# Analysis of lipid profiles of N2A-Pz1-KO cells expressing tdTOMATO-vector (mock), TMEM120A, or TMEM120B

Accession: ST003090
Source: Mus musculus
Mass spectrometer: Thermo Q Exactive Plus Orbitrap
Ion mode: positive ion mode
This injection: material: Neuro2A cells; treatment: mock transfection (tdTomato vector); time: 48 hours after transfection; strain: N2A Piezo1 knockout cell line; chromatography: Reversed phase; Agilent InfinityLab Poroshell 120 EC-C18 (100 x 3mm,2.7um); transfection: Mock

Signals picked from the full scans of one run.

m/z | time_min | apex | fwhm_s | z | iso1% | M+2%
772.610 | 13.86 | 8.5e5 | 9 | - | - | -
720.589 | 13.87 | 7.1e7 | 11 | 1 | 46 | 11
792.552 | 13.87 | 8.8e6 | 12 | 1 | 52 | -
770.605 | 13.87 | 5.7e6 | 15 | - | - | -
788.331 | 13.88 | 2.1e6 | 10 | 1 | 45 | -
753.561 | 13.88 | 1.1e6 | 13 | - | - | -
768.552 | 13.89 | 2.3e7 | 12 | 1 | 46 | 13
774.599 | 13.89 | 1.3e7 | 11 | 1 | 45 | 11
744.553 | 13.89 | 1.6e7 | 13 | 1 | 45 | 12
836.615 | 13.89 | 3.7e6 | 11 | 1 | 55 | -
771.608 | 13.89 | 3.2e6 | 15 | - | - | -
742.572 | 13.89 | 1.7e6 | 12 | 1 | 75 | -
758.605 | 13.89 | 1.6e6 | 13 | 1 | 50 | -
537.535 | 13.89 | 8.3e5 | 9 | - | - | -
746.605 | 13.95 | 1.9e8 | 12 | 1 | 47 | 12
582.508 | 13.95 | 8.0e5 | 11 | - | - | -
794.568 | 13.96 | 6.3e6 | 13 | 1 | 55 | -
860.293 | 13.96 | 5.2e7 | 10 | 1 | 35 | 6
877.320 | 13.96 | 3.1e7 | 10 | 1 | 34 | 5
812.615 | 13.96 | 1.1e7 | 15 | 1 | 59 | 16
920.351 | 13.96 | 1.9e6 | 10 | 1 | 42 | -
846.620 | 13.96 | 1.6e6 | 18 | 1 | 56 | -
540.534 | 13.96 | 9.9e5 | 9 | 1 | 40 | -
882.275 | 13.97 | 4.4e6 | 9 | 1 | 35 | 9
525.535 | 13.98 | 7.7e6 | 9 | 1 | 36 | 6
759.636 | 13.98 | 6.1e6 | 12 | 1 | 51 | 14
800.614 | 13.98 | 4.8e6 | 12 | 1 | 55 | 14
728.558 | 14.00 | 1.7e6 | 12 | 1 | 43 | -
626.655 | 14.00 | 1.0e6 | 5 | - | - | -
684.202 | 14.00 | 1.0e6 | 9 | 1 | 54 | -
796.574 | 14.00 | 8.8e5 | 11 | - | - | -
821.623 | 14.00 | 8.0e5 | 7 | - | - | -
772.620 | 14.01 | 4.8e7 | 14 | - | - | -
822.656 | 14.01 | 8.4e6 | 11 | 1 | 52 | 14
678.542 | 14.01 | 7.1e5 | 12 | 1 | 53 | -
762.600 | 14.02 | 3.3e7 | 12 | 1 | 48 | 13
704.558 | 14.02 | 9.1e6 | 12 | 1 | 43 | 11
872.636 | 14.02 | 7.9e5 | 15 | - | - | -
773.623 | 14.03 | 2.3e7 | 13 | 1 | 26 | 6
796.620 | 14.03 | 4.3e6 | 15 | 1 | 51 | 16
820.620 | 14.03 | 1.1e6 | 18 | - | - | -
765.608 | 14.03 | 7.3e5 | 12 | - | - | -
734.605 | 14.04 | 1.8e6 | 13 | 1 | 48 | 13
311.330 | 14.05 | 7.6e5 | 10 | 1 | 29 | -
786.655 | 14.06 | 2.1e6 | 11 | - | - | -
682.486 | 14.07 | 1.3e6 | 11 | - | - | -
848.672 | 14.08 | 2.9e6 | 13 | 1 | 50 | 15
764.573 | 14.08 | 2.3e7 | 12 | 1 | 54 | 15
838.631 | 14.08 | 2.1e6 | 15 | 1 | 56 | -
788.615 | 14.09 | 2.2e8 | 13 | 1 | 49 | 14
750.557 | 14.09 | 1.5e7 | 12 | 1 | 54 | 16
785.652 | 14.09 | 3.5e6 | 15 | - | - | -
685.435 | 14.09 | 1.2e6 | 13 | 1 | 43 | 17
566.550 | 14.09 | 1.1e6 | 12 | 1 | 48 | -
663.453 | 14.10 | 4.4e7 | 12 | 1 | 45 | 11
680.479 | 14.10 | 1.1e7 | 11 | 1 | 43 | -
736.542 | 14.10 | 1.1e6 | 12 | 1 | 54 | -
770.569 | 14.11 | 7.2e6 | 13 | 1 | 47 | -
778.573 | 14.11 | 1.1e6 | 13 | 1 | 54 | -
811.667 | 14.12 | 3.5e6 | 13 | 1 | 51 | 17
523.472 | 14.12 | 9.3e5 | 11 | 1 | 42 | -
709.514 | 14.13 | 8.9e5 | 13 | - | - | -
754.573 | 14.14 | 4.9e6 | 12 | - | - | -
760.620 | 14.14 | 4.4e6 | 13 | - | - | -
960.287 | 14.15 | 2.1e6 | 11 | 1 | 41 | -
814.630 | 14.16 | 4.7e7 | 13 | 1 | 52 | 15
746.569 | 14.16 | 2.9e7 | 12 | 1 | 47 | 10
730.574 | 14.16 | 4.7e6 | 15 | 1 | 49 | 10
796.584 | 14.16 | 3.7e6 | 14 | - | - | -
755.577 | 14.16 | 2.3e6 | 12 | 1 | 23 | -
761.624 | 14.16 | 2.3e6 | 11 | - | - | -
977.314 | 14.16 | 1.1e6 | 12 | - | - | -
558.508 | 14.18 | 5.3e6 | 11 | 1 | 37 | -
708.511 | 14.18 | 1.7e6 | 15 | - | - | -
822.636 | 14.18 | 1.1e6 | 13 | - | - | -
805.358 | 14.18 | 7.1e5 | 13 | - | - | -
797.587 | 14.19 | 2.1e6 | 13 | 1 | 25 | -
781.593 | 14.19 | 7.3e5 | 15 | - | - | -
773.651 | 14.21 | 7.7e5 | 13 | - | - | -
584.524 | 14.24 | 8.2e6 | 12 | 1 | 41 | 8
786.636 | 14.24 | 9.6e5 | 13 | 1 | 60 | -
798.636 | 14.25 | 2.8e6 | 15 | 1 | 55 | 15
748.620 | 14.26 | 5.6e7 | 13 | 1 | 44 | 12
772.585 | 14.26 | 4.9e6 | 14 | 1 | 51 | -
802.630 | 14.26 | 3.5e6 | 12 | 1 | 48 | -
799.667 | 14.26 | 1.4e6 | 12 | 1 | 51 | -
780.589 | 14.26 | 1.2e6 | 13 | - | - | -
875.655 | 14.26 | 1.1e6 | 17 | - | - | -
549.487 | 14.27 | 7.9e5 | 12 | - | - | -
770.603 | 14.28 | 1.7e6 | 15 | 1 | 50 | -
840.646 | 14.29 | 2.7e6 | 14 | 1 | 55 | -
774.636 | 14.33 | 9.0e7 | 13 | 1 | 50 | 13
610.539 | 14.33 | 6.2e6 | 12 | 1 | 39 | 8
788.670 | 14.33 | 5.2e6 | 13 | - | - | -
874.652 | 14.33 | 2.1e6 | 19 | - | - | -
634.540 | 14.33 | 8.8e5 | 11 | 1 | 44 | -
565.566 | 14.33 | 7.5e5 | 12 | - | - | -
756.590 | 14.34 | 2.2e6 | 13 | 1 | 55 | -
828.646 | 14.34 | 1.1e6 | 13 | - | - | -
706.574 | 14.34 | 1.2e6 | 12 | 1 | 46 | 12
787.667 | 14.35 | 1.0e7 | 13 | - | - | -
789.673 | 14.37 | 1.3e6 | 11 | - | - | -
732.589 | 14.39 | 1.2e7 | 12 | 1 | 45 | 11
791.635 | 14.39 | 2.7e6 | 12 | 1 | 25 | -
813.683 | 14.40 | 1.8e7 | 15 | 1 | 53 | -
800.651 | 14.40 | 8.1e6 | 15 | 1 | 55 | -
850.688 | 14.40 | 8.9e5 | 13 | - | - | -
784.665 | 14.40 | 8.0e5 | 13 | - | - | -
605.583 | 14.40 | 5.2e6 | 11 | 1 | 38 | 10
798.600 | 14.40 | 1.2e6 | 13 | - | - | -
598.540 | 14.40 | 7.5e5 | 12 | 1 | 53 | 11
660.555 | 14.41 | 2.1e6 | 12 | 1 | 48 | -
817.649 | 14.42 | 1.6e7 | 13 | 1 | 28 | 6
835.665 | 14.42 | 8.1e5 | 13 | - | - | -
782.605 | 14.43 | 7.9e5 | 13 | - | - | -
810.680 | 14.43 | 7.4e5 | 13 | 1 | 56 | 14
636.555 | 14.44 | 2.4e6 | 14 | - | - | -
647.601 | 14.44 | 9.3e5 | 13 | 1 | 26 | -
816.646 | 14.46 | 3.0e7 | 13 | - | - | -
788.651 | 14.46 | 1.5e6 | 13 | - | - | -
762.636 | 14.46 | 8.8e5 | 13 | - | - | -
758.605 | 14.47 | 2.4e6 | 13 | 1 | 48 | -
646.597 | 14.47 | 2.2e6 | 16 | - | - | -
832.239 | 14.47 | 7.1e5 | 11 | 1 | 75 | -
842.662 | 14.47 | 1.1e7 | 13 | - | - | -
774.601 | 14.47 | 2.0e6 | 11 | - | - | -
594.581 | 14.49 | 1.4e6 | 12 | - | - | -
789.655 | 14.49 | 8.2e5 | 11 | 1 | 29 | -
843.665 | 14.50 | 6.4e6 | 13 | - | - | -
551.503 | 14.50 | 2.4e6 | 11 | 1 | 38 | 7
509.492 | 14.50 | 1.1e6 | 11 | 1 | 39 | -
637.559 | 14.50 | 1.1e6 | 14 | - | - | -
586.540 | 14.51 | 1.4e7 | 11 | 1 | 38 | 9
527.503 | 14.51 | 2.6e6 | 11 | 1 | 38 | -
775.603 | 14.51 | 9.9e5 | 12 | 1 | 30 | -
591.495 | 14.51 | 9.8e5 | 11 | 1 | 44 | 9
651.552 | 14.51 | 8.0e5 | 11 | - | - | -
544.529 | 14.53 | 2.0e6 | 10 | 1 | 37 | -
313.273 | 14.54 | 2.2e6 | 12 | 1 | 22 | -
801.683 | 14.54 | 2.0e6 | 13 | 1 | 53 | 14
800.616 | 14.54 | 1.3e6 | 13 | 1 | 50 | -
640.587 | 14.54 | 1.0e6 | 8 | 1 | 45 | -
612.555 | 14.55 | 2.9e7 | 11 | 1 | 42 | 8
646.612 | 14.55 | 1.8e6 | 10 | 1 | 47 | -
620.597 | 14.55 | 1.4e6 | 10 | - | - | -
595.529 | 14.55 | 7.8e5 | 11 | 1 | 46 | -
618.514 | 14.55 | 7.8e5 | 10 | 1 | 24 | -
577.518 | 14.56 | 2.5e6 | 11 | 1 | 42 | -
868.678 | 14.56 | 1.5e6 | 14 | 1 | 56 | -
339.289 | 14.56 | 1.3e6 | 13 | - | - | -
672.613 | 14.56 | 1.1e6 | 12 | - | - | -
617.510 | 14.58 | 2.0e6 | 10 | - | - | -
776.652 | 14.59 | 1.1e7 | 13 | 1 | 49 | 13
830.662 | 14.59 | 7.3e5 | 12 | - | - | -
570.545 | 14.61 | 1.8e6 | 11 | 1 | 40 | 9
553.518 | 14.61 | 1.2e6 | 13 | - | - | -
667.526 | 14.61 | 8.3e5 | 11 | - | - | -
638.571 | 14.62 | 1.7e7 | 12 | 1 | 46 | -
643.526 | 14.62 | 1.1e6 | 12 | 1 | 45 | 12
734.606 | 14.62 | 7.5e5 | 12 | 1 | 47 | -
662.571 | 14.63 | 1.1e7 | 11 | 1 | 46 | 10
603.534 | 14.63 | 9.8e5 | 12 | - | - | -
812.696 | 14.64 | 2.2e6 | 11 | 1 | 45 | 12
802.667 | 14.66 | 1.5e7 | 13 | 1 | 52 | -
824.649 | 14.66 | 7.8e5 | 13 | - | - | -
508.545 | 14.67 | 1.9e6 | 11 | - | - | -
815.699 | 14.68 | 1.7e7 | 13 | 1 | 54 | 15
804.674 | 14.68 | 2.2e6 | 13 | - | - | -
626.571 | 14.68 | 8.4e5 | 12 | 1 | 43 | -
760.620 | 14.69 | 4.6e6 | 12 | 1 | 50 | 11
818.662 | 14.69 | 3.5e6 | 12 | 1 | 52 | 15
828.683 | 14.69 | 2.0e6 | 13 | 1 | 54 | -
638.691 | 14.69 | 1.2e6 | 11 | - | - | -
624.676 | 14.69 | 1.1e6 | 11 | - | - | -
506.529 | 14.69 | 9.5e5 | 10 | 1 | 37 | -
688.586 | 14.69 | 8.7e5 | 12 | 1 | 54 | -
786.636 | 14.70 | 9.1e5 | 12 | 1 | 50 | -
475.414 | 14.70 | 8.1e5 | 12 | - | - | -
596.561 | 14.70 | 7.0e5 | 12 | 1 | 48 | -
537.571 | 14.71 | 4.2e6 | 10 | 1 | 39 | 9
866.660 | 14.71 | 6.9e5 | 14 | - | - | -
622.612 | 14.73 | 3.1e6 | 11 | - | - | -
548.503 | 14.74 | 1.3e7 | 11 | 1 | 38 | -
576.534 | 14.74 | 1.0e6 | 11 | 1 | 41 | 10
844.678 | 14.75 | 1.4e7 | 13 | - | - | -
679.584 | 14.76 | 8.8e5 | 15 | 1 | 45 | 12
674.628 | 14.77 | 2.6e6 | 12 | 1 | 46 | 10
822.672 | 14.77 | 6.9e5 | 13 | 1 | 52 | 14
845.681 | 14.78 | 7.5e6 | 13 | - | - | -
802.632 | 14.78 | 1.2e6 | 13 | 1 | 49 | -
614.571 | 14.79 | 1.1e7 | 11 | 1 | 41 | 9
870.693 | 14.79 | 7.3e6 | 15 | 1 | 56 | -
623.616 | 14.79 | 1.3e6 | 11 | - | - | -
664.587 | 14.79 | 5.9e6 | 11 | - | - | -
555.534 | 14.80 | 9.7e6 | 11 | 1 | 38 | 8
648.628 | 14.80 | 6.9e6 | 11 | 1 | 49 | 11
579.534 | 14.80 | 1.6e6 | 11 | - | - | -
600.592 | 14.82 | 8.5e5 | 10 | 1 | 44 | -
537.524 | 14.83 | 3.7e6 | 12 | 1 | 37 | 8
665.590 | 14.83 | 2.7e6 | 12 | - | - | -
